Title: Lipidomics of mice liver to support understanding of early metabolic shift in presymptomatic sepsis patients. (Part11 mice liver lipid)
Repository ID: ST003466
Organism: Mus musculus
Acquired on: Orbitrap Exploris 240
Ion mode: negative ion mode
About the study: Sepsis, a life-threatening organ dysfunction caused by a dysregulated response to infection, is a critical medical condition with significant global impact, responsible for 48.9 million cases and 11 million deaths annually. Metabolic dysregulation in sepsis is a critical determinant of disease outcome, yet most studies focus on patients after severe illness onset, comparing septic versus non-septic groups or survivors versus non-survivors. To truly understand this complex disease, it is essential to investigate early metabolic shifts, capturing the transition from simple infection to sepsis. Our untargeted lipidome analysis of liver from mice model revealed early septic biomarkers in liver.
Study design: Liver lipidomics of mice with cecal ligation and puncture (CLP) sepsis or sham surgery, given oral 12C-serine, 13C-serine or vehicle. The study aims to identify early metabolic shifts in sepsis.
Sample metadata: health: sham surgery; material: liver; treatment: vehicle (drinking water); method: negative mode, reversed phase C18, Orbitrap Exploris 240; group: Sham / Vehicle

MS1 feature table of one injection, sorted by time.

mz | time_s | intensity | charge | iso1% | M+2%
1071.179 | 479 | 9.2e5 | 1 | 97 | 83
953.131 | 479 | 8.5e5 | - | - | -
985.212 | 479 | 7.1e5 | 1 | 80 | 80
1063.229 | 479 | 6.5e5 | 1 | 93 | 99
1068.118 | 479 | 3.3e5 | - | - | -
1054.115 | 479 | 3.1e5 | - | - | -
288.936 | 479 | 3.0e5 | - | - | -
1013.231 | 479 | 3.0e5 | - | - | -
776.523 | 479 | 2.6e5 | - | - | -
1043.177 | 479 | 1.8e5 | - | - | -
389.094 | 480 | 1.2e6 | - | - | -
299.043 | 480 | 1.1e6 | - | - | -
729.177 | 480 | 5.5e5 | - | - | -
1006.153 | 480 | 4.4e5 | - | - | -
317.072 | 480 | 3.8e5 | - | - | -
997.197 | 480 | 3.2e5 | - | - | -
1035.156 | 480 | 3.2e5 | - | - | -
1065.116 | 480 | 2.9e5 | - | - | -
952.434 | 480 | 2.8e5 | - | - | -
995.126 | 480 | 2.8e5 | - | - | -
315.057 | 480 | 2.4e5 | - | - | -
226.025 | 480 | 2.1e5 | - | - | -
976.233 | 480 | 7.1e5 | - | - | -
1078.113 | 480 | 5.9e5 | 1 | 88 | -
1049.117 | 480 | 5.7e5 | - | - | -
1077.112 | 480 | 4.3e5 | - | - | -
1081.113 | 480 | 4.2e5 | - | - | -
1048.116 | 480 | 3.8e5 | - | - | -
956.125 | 480 | 3.3e5 | - | - | -
1090.183 | 480 | 2.9e5 | - | - | -
237.812 | 480 | 2.8e5 | - | - | -
1008.151 | 480 | 2.4e5 | - | - | -
1089.184 | 480 | 2.4e5 | - | - | -
1044.178 | 480 | 2.0e5 | - | - | -
980.229 | 481 | 1.1e6 | 1 | 59 | 29
670.120 | 481 | 9.9e5 | - | - | -
671.120 | 481 | 7.6e5 | 1 | 52 | -
1053.117 | 481 | 4.6e5 | - | - | -
787.165 | 481 | 4.6e5 | - | - | -
1067.116 | 481 | 3.8e5 | - | - | -
1012.231 | 481 | 3.3e5 | - | - | -
1066.116 | 481 | 3.2e5 | - | - | -
1070.116 | 481 | 2.6e5 | - | - | -
1075.113 | 481 | 2.3e5 | - | - | -
669.119 | 482 | 1.4e6 | - | - | -
742.160 | 482 | 7.0e5 | - | - | -
953.109 | 482 | 6.2e5 | 1 | 55 | -
1005.151 | 482 | 4.7e5 | - | - | -
1036.156 | 482 | 4.4e5 | - | - | -
1046.116 | 482 | 4.2e5 | - | - | -
788.165 | 482 | 3.8e5 | - | - | -
1036.088 | 482 | 3.2e5 | - | - | -
863.493 | 482 | 3.1e5 | - | - | -
1064.118 | 482 | 3.1e5 | - | - | -
1094.100 | 482 | 2.6e5 | - | - | -
237.806 | 482 | 2.3e5 | - | - | -
1028.192 | 482 | 2.0e5 | - | - | -
962.468 | 482 | 1.1e6 | 1 | 43 | -
878.504 | 482 | 3.7e5 | - | - | -
1030.455 | 482 | 3.6e5 | - | - | -
390.095 | 482 | 3.3e5 | - | - | -
884.466 | 482 | 2.9e5 | - | - | -
1082.112 | 482 | 2.7e5 | - | - | -
238.062 | 482 | 2.7e5 | - | - | -
227.495 | 482 | 2.7e5 | - | - | -
238.312 | 482 | 2.4e5 | - | - | -
741.159 | 483 | 8.8e5 | - | - | -
840.575 | 483 | 6.6e5 | - | - | -
937.180 | 483 | 5.6e5 | 1 | 68 | 68
1080.113 | 483 | 4.4e5 | - | - | -
1007.151 | 483 | 4.4e5 | - | - | -
1034.156 | 483 | 3.2e5 | - | - | -
1024.437 | 483 | 3.2e5 | - | - | -
889.571 | 483 | 3.2e5 | - | - | -
730.178 | 483 | 3.1e5 | - | - | -
1069.116 | 483 | 2.5e5 | - | - | -
1092.426 | 483 | 2.5e5 | - | - | -
868.187 | 483 | 2.3e5 | - | - | -
655.158 | 483 | 2.0e5 | - | - | -
877.213 | 483 | 1.8e5 | - | - | -
1047.117 | 484 | 3.7e5 | - | - | -
1093.101 | 484 | 3.2e5 | - | - | -
878.589 | 484 | 3.1e5 | 1 | 62 | -
1076.111 | 484 | 3.1e5 | - | - | -
900.497 | 484 | 7.2e5 | - | - | -
862.490 | 484 | 4.8e5 | - | - | -
848.485 | 484 | 3.8e5 | - | - | -
822.481 | 485 | 4.7e5 | - | - | -
841.579 | 485 | 3.3e5 | - | - | -
824.480 | 485 | 2.3e5 | - | - | -
203.087 | 486 | 1.0e6 | - | - | -
743.207 | 486 | 1.0e6 | 1 | 65 | -
1054.150 | 486 | 4.7e5 | - | - | -
203.074 | 486 | 4.6e5 | - | - | -
865.593 | 486 | 2.3e5 | - | - | -
654.088 | 486 | 7.3e5 | - | - | -
900.180 | 486 | 5.8e5 | - | - | -
673.098 | 487 | 5.2e5 | - | - | -
901.501 | 487 | 3.9e5 | - | - | -
744.252 | 487 | 3.4e5 | - | - | -
896.485 | 487 | 3.2e5 | - | - | -
773.532 | 487 | 2.4e5 | - | - | -
744.227 | 488 | 1.0e6 | 1 | 68 | 37
892.173 | 488 | 7.6e5 | - | - | -
839.185 | 488 | 5.6e5 | - | - | -
811.127 | 488 | 4.9e5 | 1 | 76 | 64
913.454 | 488 | 2.7e5 | - | - | -
902.180 | 488 | 2.6e5 | - | - | -
849.494 | 488 | 2.4e5 | - | - | -
744.051 | 488 | 8.4e5 | - | - | -
655.088 | 488 | 8.1e5 | 1 | 48 | -
918.206 | 488 | 3.5e5 | - | - | -
653.087 | 489 | 1.3e6 | - | - | -
671.098 | 489 | 9.4e5 | 1 | 66 | -
744.069 | 489 | 5.8e5 | - | - | -
201.071 | 489 | 5.1e5 | - | - | -
820.174 | 489 | 3.4e5 | - | - | -
920.206 | 489 | 2.0e5 | - | - | -
812.473 | 489 | 1.6e5 | - | - | -
844.465 | 489 | 8.2e5 | 1 | 64 | -
859.184 | 489 | 7.1e5 | 1 | 81 | 106
953.129 | 489 | 4.7e5 | - | - | -
955.127 | 489 | 3.4e5 | - | - | -
887.112 | 489 | 1.6e5 | - | - | -
924.078 | 490 | 9.6e5 | 1 | 73 | 52
923.078 | 490 | 8.7e5 | - | - | -
922.075 | 490 | 8.5e5 | - | - | -
810.567 | 490 | 4.2e5 | - | - | -
901.178 | 490 | 4.1e5 | - | - | -
751.132 | 490 | 3.4e5 | - | - | -
1480.038 | 490 | 3.1e5 | - | - | -
674.097 | 490 | 2.9e5 | - | - | -
491.359 | 490 | 2.4e5 | - | - | -
829.631 | 490 | 2.0e5 | - | - | -
980.439 | 490 | 1.9e5 | - | - | -
571.084 | 491 | 4.1e5 | 1 | 29 | -
850.482 | 491 | 3.2e5 | 1 | 61 | -
863.181 | 491 | 3.0e5 | - | - | -
912.453 | 492 | 5.2e5 | - | - | -
1057.042 | 492 | 3.2e5 | - | - | -
1103.051 | 492 | 3.1e5 | - | - | -
1055.044 | 492 | 2.8e5 | 1 | 97 | -
1088.491 | 492 | 2.2e5 | - | - | -
858.186 | 492 | 1.8e5 | - | - | -
715.145 | 492 | 1.7e5 | - | - | -
717.517 | 492 | 3.6e5 | - | - | -
819.549 | 492 | 2.8e5 | - | - | -
919.207 | 492 | 2.6e5 | - | - | -
811.569 | 492 | 1.7e5 | - | - | -
1165.105 | 492 | 1.7e5 | 1 | 83 | -
782.494 | 493 | 1.2e6 | 1 | 50 | -
570.086 | 493 | 8.8e5 | - | - | -
958.534 | 493 | 8.4e5 | 1 | 59 | -
713.145 | 493 | 4.0e5 | - | - | -
964.551 | 493 | 3.7e5 | 1 | 60 | -
880.537 | 493 | 2.7e5 | - | - | -
788.523 | 493 | 2.7e5 | - | - | -
820.548 | 493 | 2.6e5 | - | - | -
1145.093 | 493 | 2.4e5 | 1 | 107 | -
912.536 | 493 | 1.8e5 | - | - | -
948.508 | 493 | 1.5e5 | - | - | -
567.112 | 493 | 1.5e5 | - | - | -
1026.521 | 493 | 4.3e5 | 1 | 55 | -
445.084 | 493 | 4.0e5 | 1 | 40 | 28
1101.051 | 493 | 2.4e5 | - | - | -
886.535 | 493 | 1.9e5 | - | - | -
845.564 | 493 | 1.9e5 | 1 | 58 | -
595.100 | 494 | 1.1e6 | 1 | 54 | 39
790.560 | 494 | 1.1e6 | 1 | 43 | 16
818.547 | 494 | 4.6e5 | - | - | -
757.191 | 494 | 3.9e5 | - | - | -
714.147 | 494 | 3.0e5 | - | - | -
967.174 | 494 | 2.9e5 | 1 | 85 | 87
877.122 | 494 | 2.8e5 | - | - | -
759.189 | 494 | 2.5e5 | 1 | 56 | -
772.464 | 494 | 2.2e5 | - | - | -
1148.095 | 494 | 2.0e5 | - | - | -
1088.127 | 495 | 3.7e5 | - | - | -
879.122 | 495 | 3.2e5 | 1 | 56 | -
1132.134 | 495 | 3.2e5 | 1 | 88 | -
829.194 | 495 | 2.4e5 | - | - | -
902.114 | 495 | 1.0e6 | - | - | -
892.085 | 495 | 5.9e5 | 1 | 74 | 86
249.978 | 495 | 5.7e5 | - | - | -
1085.128 | 495 | 4.9e5 | 1 | 106 | -
235.926 | 495 | 4.8e5 | - | - | -
904.109 | 495 | 4.4e5 | - | - | -
225.897 | 495 | 3.4e5 | - | - | -
878.122 | 495 | 3.3e5 | - | - | -
215.868 | 495 | 3.2e5 | - | - | -
231.931 | 495 | 2.3e5 | - | - | -
217.865 | 495 | 2.3e5 | - | - | -
1131.132 | 495 | 2.3e5 | - | - | -
830.192 | 495 | 2.2e5 | 1 | 78 | -
1027.198 | 495 | 1.7e5 | - | - | -
814.499 | 495 | 1.6e5 | 1 | 49 | -
1083.163 | 495 | 1.5e5 | 1 | 88 | -
793.170 | 496 | 8.8e5 | 1 | 68 | 90
672.137 | 496 | 2.2e5 | - | - | -
820.189 | 497 | 4.1e5 | 1 | 77 | 66
